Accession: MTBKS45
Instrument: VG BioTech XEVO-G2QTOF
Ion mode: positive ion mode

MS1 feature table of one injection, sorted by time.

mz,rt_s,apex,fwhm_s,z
158.094,702,2.9e2,1,-
231.100,702,4.7e2,3,-
233.076,703,3.3e2,1,-
803.556,703,3.0e2,1,-
234.021,703,5.2e2,1,-
233.084,703,5.1e2,1,-
130.161,703,3.2e2,1,-
139.915,703,3.9e2,1,-
338.343,703,2.8e2,2,-
422.313,703,2.8e2,2,-
182.191,703,3.7e2,1,-
422.321,703,3.6e2,1,-
199.178,703,2.7e2,1,-
411.274,704,5.6e2,3,-
215.129,704,5.3e2,1,-
104.105,704,3.0e2,1,-
372.326,704,4.7e2,1,-
259.190,704,3.4e2,1,-
129.055,704,3.3e2,1,-
414.269,704,4.7e2,1,-
171.151,704,4.6e2,1,-
196.069,704,3.4e2,1,-
217.104,704,3.2e2,1,-
402.357,704,5.9e2,2,-
170.100,704,4.4e2,2,-
368.298,704,4.2e2,1,-
279.167,704,3.1e2,1,-
394.300,704,5.6e2,2,-
679.440,705,2.8e2,1,-
415.282,705,3.2e2,1,-
147.932,705,2.7e2,1,-
372.316,705,4.5e2,1,-
174.127,705,5.3e2,8,-
146.982,705,5.1e2,1,-
234.022,705,4.6e2,1,-
229.141,705,4.4e2,3,-
215.125,705,4.5e2,1,-
233.079,706,4.8e2,3,-
279.161,706,3.5e2,1,-
415.275,706,3.0e2,1,-
289.142,706,5.1e2,4,-
233.084,706,3.4e2,1,-
130.160,706,3.1e2,2,-
368.300,706,3.4e2,5,-
526.432,706,3.1e2,1,-
170.096,706,5.7e2,2,-
415.281,706,2.7e2,1,-
289.138,707,3.7e2,1,-
130.158,707,2.8e2,1,-
287.168,707,3.8e2,1,-
765.528,707,2.9e2,1,-
229.142,707,4.5e2,1,-
182.190,707,4.9e2,1,-
196.068,707,3.4e2,2,-
229.147,707,2.9e2,1,-
764.531,707,3.4e2,2,-
759.404,707,3.2e2,1,-
199.181,707,2.8e2,2,-
359.239,708,2.8e2,3,-
787.466,708,2.8e2,1,-
679.350,708,2.8e2,2,-
723.142,708,3.2e2,1,-
271.979,708,2.7e2,0,-
249.207,708,4.9e2,7,-
410.276,708,3.7e2,1,1
215.127,708,5.4e2,1,-
102.127,708,2.7e2,1,-
112.087,709,3.5e2,3,-
158.097,709,3.0e2,3,-
171.149,709,3.7e2,3,-
354.286,709,3.4e2,1,-
289.137,709,4.1e2,1,-
229.143,709,6.3e2,3,-
170.094,709,4.2e2,1,-
174.126,709,3.7e2,1,-
785.460,709,3.0e2,1,-
199.181,709,3.3e2,2,-
271.974,709,4.6e2,2,-
217.105,710,4.5e2,4,-
233.082,710,3.3e2,2,-
104.107,710,5.0e2,2,-
415.281,710,2.7e2,4,-
179.065,710,3.1e2,1,-
174.129,710,5.3e2,3,1
607.291,710,3.1e2,1,-
215.123,711,4.8e2,1,-
149.023,711,3.5e2,1,-
231.100,711,5.2e2,4,-
289.144,711,4.5e2,1,-
207.160,711,3.8e2,1,-
187.129,711,2.9e2,5,-
233.080,711,5.8e2,1,-
217.105,711,5.6e2,1,-
331.154,711,2.7e2,1,-
547.357,711,3.2e2,1,-
130.160,711,3.8e2,1,-
215.127,711,6.1e2,2,-
338.341,711,2.8e2,1,-
289.141,712,3.7e2,1,-
234.020,712,6.5e2,1,-
